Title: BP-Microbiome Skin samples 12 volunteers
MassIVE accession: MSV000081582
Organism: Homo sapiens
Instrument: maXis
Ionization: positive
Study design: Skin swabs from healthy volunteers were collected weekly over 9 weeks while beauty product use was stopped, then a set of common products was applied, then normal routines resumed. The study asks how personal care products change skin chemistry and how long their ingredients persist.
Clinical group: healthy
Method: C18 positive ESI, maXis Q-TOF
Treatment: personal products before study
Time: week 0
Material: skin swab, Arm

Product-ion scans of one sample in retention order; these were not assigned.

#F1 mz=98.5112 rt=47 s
50-100%	88.022
10-50%	98.514

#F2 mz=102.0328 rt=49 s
50-100%	97.030, 88.026
10-50%	82.020, 81.996, 100.029

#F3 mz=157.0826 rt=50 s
50-100%	139.981, 112.084, 140.103, 122.041, 102.973
0-10%	140.186

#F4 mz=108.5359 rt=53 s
50-100%	97.022, 90.945, 77.999, 88.020, 89.948, 86.999
0-10%	78.894

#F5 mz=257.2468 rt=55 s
50-100%	257.245
10-50%	241.219, 216.949, 210.122, 95.087, 239.156, 169.970, 147.121, 217.057, 78.991, 218.016, 89.058, 107.080, 201.191, 83.062, 239.893, 239.185, 240.155
0-10%	170.104

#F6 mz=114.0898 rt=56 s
50-100%	114.092
0-10%	104.931

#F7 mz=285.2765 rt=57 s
50-100%	285.275, 274.200, 181.166, 268.061, 172.002, 125.135
10-50%	103.074, 183.111, 252.032, 266.072, 191.171, 141.166, 221.106, 137.133, 240.065, 226.929, 195.105

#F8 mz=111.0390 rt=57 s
50-100%	97.028, 99.014, 87.005
10-50%	90.012

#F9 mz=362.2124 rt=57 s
50-100%	228.121
10-50%	157.081, 264.019, 229.141, 263.980, 301.129, 324.861, 219.044, 221.079, 215.975, 333.249, 306.065, 147.073, 199.104, 347.037, 312.891, 229.114
0-10%	248.940

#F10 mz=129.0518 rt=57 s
50-100%	96.008, 105.041
10-50%	129.052

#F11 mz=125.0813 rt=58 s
50-100%	125.082, 102.028, 84.960, 104.029
10-50%	107.948, 107.088

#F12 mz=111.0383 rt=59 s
50-100%	99.011, 97.029, 111.038, 100.029, 87.001

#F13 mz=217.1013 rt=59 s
50-100%	217.103
10-50%	198.073, 131.977, 146.962, 165.089, 149.012, 173.083, 190.965, 136.965, 158.079, 158.963

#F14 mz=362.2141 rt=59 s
50-100%	228.123
10-50%	320.031, 232.081, 158.084, 320.864, 326.184, 306.061, 230.099, 129.099, 258.064, 229.138, 274.891, 346.023, 231.134, 156.066, 215.137, 229.114, 319.111, 278.065, 342.670, 157.086, 306.743, 327.043, 328.029
0-10%	221.984, 306.360, 228.747, 229.273

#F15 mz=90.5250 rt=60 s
50-100%	82.025
10-50%	79.019

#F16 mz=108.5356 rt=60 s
50-100%	89.963, 86.004
10-50%	82.964

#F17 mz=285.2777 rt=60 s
50-100%	285.274
10-50%	230.066, 244.257, 267.145, 143.105, 95.079, 97.098, 237.154, 158.902, 269.069, 177.164, 209.181, 237.908, 261.242, 136.134, 132.032, 225.108, 243.010, 139.016, 249.759
0-10%	139.037

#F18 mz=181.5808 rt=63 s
50-100%	159.968, 141.958
10-50%	97.967, 113.960, 161.070, 118.942, 131.969, 139.990, 106.956, 158.978, 135.120, 139.959, 160.173, 141.888, 163.034, 170.050, 145.930, 150.972, 142.080

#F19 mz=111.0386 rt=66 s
50-100%	88.022, 87.003, 94.032, 99.014
10-50%	91.026, 96.102, 97.033
0-10%	108.873

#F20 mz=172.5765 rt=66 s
50-100%	160.054, 152.061, 155.105, 114.091, 162.078, 113.965
10-50%	101.963, 128.015, 112.021
0-10%	159.939

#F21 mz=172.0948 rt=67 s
50-100%	161.070, 172.094, 137.012
10-50%	128.047, 162.010, 170.120, 87.047, 131.975, 160.048, 158.017, 128.080, 144.997, 150.012, 108.082, 151.041
0-10%	132.146, 152.164

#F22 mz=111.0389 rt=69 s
50-100%	87.004, 88.023, 96.010, 97.032
10-50%	99.008, 91.026

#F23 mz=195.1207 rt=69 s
50-100%	195.123, 89.060, 133.083
10-50%	131.973, 98.056, 133.121, 130.963, 176.923, 176.968, 188.129, 171.953, 148.974, 163.074, 177.977

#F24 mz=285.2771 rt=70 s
50-100%	268.062, 285.276, 132.062, 267.087, 89.066, 244.960
10-50%	189.159, 247.236, 214.016, 267.262, 133.085, 167.141, 164.153, 248.228, 147.985, 254.009, 224.989
0-10%	243.987

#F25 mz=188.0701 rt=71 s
50-100%	146.062, 159.989, 166.958, 147.058, 113.963, 171.057
10-50%	171.112, 118.063, 134.008, 166.976, 129.932, 169.090

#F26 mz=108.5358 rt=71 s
50-100%	96.005, 87.003, 98.012, 107.016
10-50%	98.924, 90.955, 86.006

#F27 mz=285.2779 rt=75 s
50-100%	174.152, 269.164, 153.122, 121.100, 151.976, 189.044, 247.230, 220.970, 174.969, 187.171, 268.151, 101.057, 249.122
10-50%	242.161
0-10%	208.874

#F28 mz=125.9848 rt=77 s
50-100%	109.065, 97.006, 106.942, 84.959

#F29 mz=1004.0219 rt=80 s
50-100%	943.980
10-50%	183.103, 736.775, 545.933, 531.698, 946.689, 667.885, 646.912, 944.989, 914.735, 282.956, 864.928, 916.408, 616.787, 944.495, 545.965, 775.955, 669.001, 806.034, 741.899, 954.504
0-10%	750.691, 740.557, 856.977, 911.864

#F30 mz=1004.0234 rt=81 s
50-100%	943.987
10-50%	157.081, 835.351, 568.750, 591.686, 802.663, 582.875, 923.656, 906.643, 872.768, 761.877, 680.947, 750.997, 744.544, 818.789, 932.844, 944.996, 880.750, 945.993, 937.032, 881.960, 944.770, 945.791, 949.469
0-10%	634.669
